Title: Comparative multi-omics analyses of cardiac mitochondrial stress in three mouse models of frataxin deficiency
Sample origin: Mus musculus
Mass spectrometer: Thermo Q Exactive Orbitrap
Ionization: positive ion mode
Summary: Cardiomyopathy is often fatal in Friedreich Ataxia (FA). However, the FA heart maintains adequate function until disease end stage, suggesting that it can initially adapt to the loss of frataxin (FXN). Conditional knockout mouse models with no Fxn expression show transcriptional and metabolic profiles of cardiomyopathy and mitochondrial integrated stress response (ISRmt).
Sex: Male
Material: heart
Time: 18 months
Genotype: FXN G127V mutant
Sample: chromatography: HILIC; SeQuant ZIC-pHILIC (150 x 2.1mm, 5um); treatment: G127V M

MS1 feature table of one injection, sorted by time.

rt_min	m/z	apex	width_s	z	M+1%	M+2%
2.73	317.963	6.0e4	9	-	-	-
2.73	141.102	4.5e4	15	-	-	-
2.73	177.112	3.8e4	18	-	-	-
2.73	185.129	3.1e4	21	-	-	-
2.75	206.102	2.0e5	9	-	-	-
2.75	204.106	1.1e5	8	-	-	-
2.75	330.212	7.1e4	9	-	-	-
2.75	233.079	5.7e4	9	-	-	-
2.75	305.128	3.7e4	7	-	-	-
2.75	248.959	2.8e4	7	-	-	-
2.75	358.243	2.6e4	9	-	-	-
2.75	256.061	2.4e4	8	-	-	-
2.77	178.090	6.1e4	9	-	-	-
2.77	500.306	2.6e4	9	-	-	-
2.80	386.290	5.6e4	19	-	-	-
2.80	216.123	4.6e4	19	-	-	-
2.80	232.044	4.2e4	8	-	-	-
2.82	198.053	3.2e5	8	-	-	-
2.82	138.091	3.0e5	11	1	9	-
2.82	172.097	1.3e5	11	-	-	-
2.82	314.232	7.7e4	15	-	-	-
2.82	384.275	3.4e4	16	-	-	-
2.82	244.035	3.3e4	7	-	-	-
2.82	182.093	3.2e4	32	-	-	-
2.82	203.008	2.5e4	5	-	-	-
2.82	163.087	2.5e4	94	-	-	-
2.84	176.128	1.5e5	9	-	-	-
2.84	169.076	1.4e5	11	-	-	-
2.84	254.115	4.9e4	8	-	-	-
2.84	114.063	3.9e4	26	-	-	-
2.84	262.111	3.8e4	7	-	-	-
2.84	433.005	3.0e4	54	-	-	-
2.84	250.165	2.7e4	12	-	-	-
2.84	181.097	2.7e4	176	-	-	-
2.86	192.945	5.7e4	161	-	-	-
2.86	132.012	3.4e4	11	-	-	-
2.86	211.112	3.3e4	7	-	-	-
2.86	183.149	3.3e4	12	-	-	-
2.86	255.065	2.9e4	11	-	-	-
2.86	170.118	2.7e4	45	-	-	-
2.86	155.045	2.4e4	178	-	-	-
2.88	238.111	1.4e5	7	-	-	-
2.88	291.141	8.9e4	8	-	-	-
2.88	227.175	5.3e4	11	-	-	-
2.88	302.233	3.3e4	12	-	-	-
2.91	269.160	6.8e4	9	-	-	-
2.91	314.218	5.7e4	8	-	-	-
2.91	286.186	4.9e4	7	-	-	-
2.91	255.159	3.0e4	7	-	-	-
2.93	218.103	1.5e5	11	-	-	-
2.93	200.092	6.4e4	9	-	-	-
2.93	210.113	3.9e4	16	-	-	-
2.93	300.217	3.6e4	8	-	-	-
2.95	130.086	2.3e5	8	-	-	-
2.95	266.173	2.2e5	5	-	-	-
2.95	360.274	2.1e5	8	1	18	-
2.95	358.259	2.0e5	7	1	22	-
2.95	192.087	1.7e5	5	-	-	-
2.95	298.201	1.4e5	7	-	-	-
2.95	300.201	1.3e5	7	-	-	-
2.95	302.244	1.3e5	8	-	-	-
2.95	289.249	1.2e5	5	-	-	-
2.95	516.300	1.2e5	8	1	35	-
2.95	180.175	8.6e4	5	-	-	-
2.95	198.185	8.2e4	5	-	-	-
2.95	89.060	7.5e4	5	-	-	-
2.95	133.086	6.6e4	5	-	-	-
2.95	197.129	5.8e4	9	-	-	-
2.95	531.310	4.8e4	7	-	-	-
2.95	174.113	4.5e4	9	-	-	-
2.95	83.063	4.3e4	89	-	-	-
2.95	342.239	4.2e4	7	-	-	-
2.95	258.116	4.0e4	5	-	-	-
2.95	356.243	4.0e4	8	-	-	-
2.95	204.123	3.5e4	57	-	-	-
2.95	332.072	3.5e4	5	-	-	-
2.95	252.159	3.4e4	8	-	-	-
2.95	107.070	2.6e4	86	-	-	-
2.97	131.082	2.8e5	105	-	-	-
2.97	286.201	2.6e5	7	1	17	-
2.97	161.092	1.7e5	5	-	-	-
2.97	538.282	1.3e5	8	1	26	-
2.97	190.180	1.2e5	8	-	-	-
2.97	480.278	1.1e5	8	1	40	-
2.97	498.289	8.5e4	8	1	24	-
2.97	111.092	7.9e4	34	-	-	-
2.97	190.107	6.4e4	51	-	-	-
2.97	169.134	5.8e4	7	-	-	-
2.97	560.263	5.8e4	8	-	-	-
2.97	122.547	5.5e4	19	-	-	-
2.97	189.052	4.8e4	5	-	-	-
2.97	183.113	4.5e4	17	-	-	-
2.97	222.149	3.7e4	11	-	-	-
2.97	202.108	3.6e4	34	-	-	-
2.97	203.103	3.5e4	5	-	-	-
2.97	264.232	2.9e4	28	-	-	-
2.99	330.228	2.7e5	8	1	16	-
2.99	323.225	1.5e5	7	-	-	-
2.99	274.201	1.3e5	7	-	-	-
2.99	274.184	7.6e4	8	-	-	-
